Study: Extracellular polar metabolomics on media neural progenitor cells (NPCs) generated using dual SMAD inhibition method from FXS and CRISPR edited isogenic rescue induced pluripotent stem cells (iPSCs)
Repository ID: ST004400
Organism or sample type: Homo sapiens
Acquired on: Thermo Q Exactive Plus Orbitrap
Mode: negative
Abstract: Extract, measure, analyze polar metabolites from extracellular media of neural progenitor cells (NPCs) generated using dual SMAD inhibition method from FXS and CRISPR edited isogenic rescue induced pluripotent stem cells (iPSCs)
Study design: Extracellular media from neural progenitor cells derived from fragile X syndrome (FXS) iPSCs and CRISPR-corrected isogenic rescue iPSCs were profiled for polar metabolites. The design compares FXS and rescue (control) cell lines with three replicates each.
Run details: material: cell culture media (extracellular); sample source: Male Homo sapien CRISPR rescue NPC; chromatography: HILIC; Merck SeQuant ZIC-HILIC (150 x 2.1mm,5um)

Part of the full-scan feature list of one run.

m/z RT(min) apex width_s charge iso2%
157.051 10.35 7.4e5 27 - -
136.051 10.35 7.1e5 10 - -
199.969 10.37 7.4e6 14 1 9
76.969 10.42 6.9e6 6 - -
154.946 10.45 7.0e6 22 - -
133.013 10.45 2.1e6 20 - -
101.023 10.54 7.7e5 20 - -
94.979 10.59 2.9e7 13 - -
76.969 10.59 7.0e6 13 - -
96.976 10.59 1.1e6 17 - -
89.023 10.61 2.5e6 110 - -
128.034 10.61 1.4e6 6 - -
91.029 10.61 9.4e5 7 - -
121.040 10.61 8.3e5 17 1 -
76.969 10.69 6.4e6 6 - -
94.979 10.71 2.6e7 17 - -
96.959 10.73 7.1e6 4 - -
88.987 10.73 2.5e6 9 1 -
406.903 10.74 2.0e6 6 1 12
254.991 10.76 5.4e6 6 1 1
133.013 10.76 2.7e6 7 - -
135.944 10.76 1.8e6 7 - -
101.023 10.76 7.8e5 24 - -
332.969 10.76 1.4e6 5 1 4
348.903 10.76 8.2e5 6 1 13
138.970 10.78 9.0e5 6 - -
252.915 10.79 4.1e6 15 - -
76.969 10.83 6.3e6 10 - -
125.023 10.83 1.6e6 47 - -
138.970 10.85 1.9e6 6 - -
216.909 10.85 1.2e6 14 - -
136.050 10.85 7.8e5 6 - -
96.959 10.88 1.0e8 10 - -
174.937 10.88 1.7e7 11 - -
194.927 10.88 1.3e7 9 1 9
98.955 10.88 4.8e6 14 - -
133.013 10.88 2.9e6 6 - -
176.933 10.88 1.0e6 11 - -
175.936 10.88 9.6e5 11 - -
98.963 10.88 9.3e5 14 - -
97.958 10.88 8.6e5 13 - -
76.969 10.90 6.2e6 4 - -
133.051 10.92 7.3e5 6 - -
96.959 10.95 8.9e7 6 - -
191.019 10.95 2.5e6 22 - -
270.926 10.97 1.1e6 7 - -
94.979 11.00 2.8e7 14 - -
76.969 11.00 6.5e6 6 - -
135.944 11.00 2.6e6 7 - -
348.903 11.00 1.2e6 6 1 11
137.939 11.00 1.1e6 7 - -
121.040 11.00 9.7e5 23 - -
113.023 11.00 9.3e5 37 - -
341.109 11.00 2.1e6 3 1 -
311.169 11.00 8.0e5 83 1 5
325.185 11.00 7.6e5 81 1 2
154.946 11.02 3.8e6 6 - -
406.903 11.02 2.4e6 7 1 13
96.976 11.02 9.8e5 19 - -
484.880 11.02 8.8e5 6 1 16
133.013 11.04 3.0e6 20 - -
208.934 11.04 8.0e5 82 - -
96.968 11.16 7.4e5 12 - -
154.946 11.19 6.6e6 12 - -
76.969 11.19 6.0e6 6 - -
101.023 11.19 7.1e5 6 - -
94.979 11.24 2.6e7 12 - -
76.969 11.24 7.0e6 7 - -
109.039 11.24 2.3e6 30 - -
83.024 11.24 1.5e6 9 - -
134.035 11.24 9.9e5 29 1 -
82.028 11.24 7.8e5 9 - -
134.046 11.33 7.0e6 349 - -
133.013 11.33 1.9e6 6 - -
173.957 11.33 1.8e6 25 - -
292.892 11.33 1.8e6 88 - -
96.976 11.33 1.0e6 214 - -
101.023 11.33 8.1e5 10 - -
76.969 11.43 6.4e6 12 - -
94.979 11.45 2.5e7 9 - -
76.969 11.60 6.1e6 16 - -
94.979 11.69 2.5e7 9 - -
107.035 11.69 4.9e6 45 1 -
132.056 11.69 1.9e6 46 - -
118.040 11.69 9.6e5 43 - -
121.051 11.69 9.1e5 46 - -
157.051 11.69 7.7e5 43 1 -
130.040 11.69 7.1e5 43 - -
133.051 11.69 7.1e5 27 - -
94.979 11.89 2.5e7 16 - -
134.046 11.98 7.1e6 16 - -
76.969 11.98 6.0e6 14 - -
94.979 12.01 2.4e7 12 - -
134.046 12.18 6.6e6 4 - -
310.902 12.18 1.2e6 89 - -
76.969 12.27 5.6e6 7 - -
134.046 12.32 6.7e6 9 - -
94.979 12.39 2.5e7 12 - -
154.946 12.39 7.0e6 13 - -
76.969 12.44 6.0e6 9 - -
154.946 12.47 6.7e6 4 - -
319.064 12.51 2.3e6 20 - -
94.979 12.56 2.4e7 9 1 -
145.097 12.56 1.4e7 19 1 -
76.969 12.59 6.0e6 10 - -
106.040 12.61 9.0e6 7 - -
145.051 12.61 2.2e6 6 - -
83.024 12.61 1.9e6 7 - -
91.029 12.61 1.3e6 9 - -
122.035 12.61 1.3e6 7 - -
148.051 12.61 1.1e6 7 1 -
134.035 12.61 1.1e6 6 - -
121.040 12.61 1.0e6 92 - -
136.050 12.61 1.0e6 7 - -
163.061 12.61 9.4e5 7 - -
92.024 12.61 9.3e5 7 - -
133.051 12.61 7.4e5 9 - -
76.969 12.73 5.8e6 16 - -
94.979 12.75 2.4e7 10 1 -
154.946 12.87 7.0e6 20 - -
161.045 12.87 4.5e6 89 - -
89.023 12.87 2.3e6 217 - -
94.979 12.90 2.3e7 13 - -
173.103 13.04 1.9e7 22 1 -
131.081 13.04 5.3e6 22 1 -
134.046 13.07 7.0e6 26 - -
369.198 13.07 7.7e5 22 - -
192.087 13.09 1.3e6 107 - -
94.979 13.11 2.3e7 6 - -
91.029 13.14 8.6e5 43 - -
76.969 13.16 5.6e6 20 - -
94.979 13.23 2.3e7 9 - -
194.905 13.31 8.9e5 79 - -
94.979 13.35 2.2e7 10 - -
76.969 13.38 5.5e6 9 - -
112.936 13.55 2.7e6 13 - -
76.969 13.59 5.2e6 26 - -
94.979 13.72 2.2e7 9 1 -
134.046 13.74 6.6e6 7 - -
94.979 13.86 2.2e7 6 - -
76.969 13.91 5.0e6 12 - -
94.979 14.03 2.1e7 12 - -
154.946 14.03 5.8e6 23 - -
94.992 14.10 8.2e5 35 - -
94.979 14.15 2.2e7 10 - -
76.969 14.17 4.9e6 14 - -
94.992 14.20 7.7e5 7 - -
76.969 14.32 4.9e6 9 - -
134.046 14.39 6.9e6 28 - -
154.946 14.39 5.4e6 4 - -
76.969 14.44 5.0e6 13 - -
161.045 14.44 4.2e6 52 - -
91.029 14.49 8.1e5 29 - -
94.979 14.54 2.1e7 9 - -
154.946 14.58 5.3e6 12 - -
76.969 14.61 4.8e6 16 - -
94.979 14.66 2.0e7 12 - -
135.944 14.75 8.9e5 139 - -
154.946 14.78 5.2e6 9 - -
94.979 14.87 2.0e7 12 - -
134.046 14.95 6.9e6 10 - -
76.969 14.95 4.6e6 10 - -
94.979 15.09 1.9e7 9 - -
134.046 15.09 7.1e6 13 - -
161.045 15.11 4.3e6 52 - -
154.946 15.14 4.8e6 4 - -
94.992 15.14 1.1e6 16 - -
154.946 15.28 4.3e6 6 - -
94.979 15.31 1.9e7 4 - -
94.979 15.36 2.0e7 10 - -
76.969 15.36 4.5e6 16 - -
134.046 15.40 7.1e6 14 - -
94.979 15.50 1.9e7 9 - -
134.046 15.50 6.9e6 7 - -
76.969 15.52 4.2e6 9 - -
161.045 15.57 4.3e6 23 - -
94.979 15.62 1.9e7 10 - -
134.046 15.62 7.2e6 6 - -
76.969 15.65 4.3e6 4 - -
154.946 15.65 4.0e6 7 - -
76.969 15.72 4.3e6 4 - -
134.046 15.91 7.0e6 7 - -
154.946 15.91 4.0e6 7 - -
94.979 16.06 2.0e7 20 - -
76.969 16.06 4.2e6 14 - -
484.880 16.06 1.7e6 123 1 19
134.046 16.18 7.5e6 16 - -
154.946 16.18 3.8e6 6 - -
76.969 16.22 4.0e6 7 - -
134.046 16.25 7.2e6 9 - -
94.979 16.27 1.9e7 12 - -
154.946 16.30 3.6e6 6 - -
154.946 16.37 3.7e6 4 - -
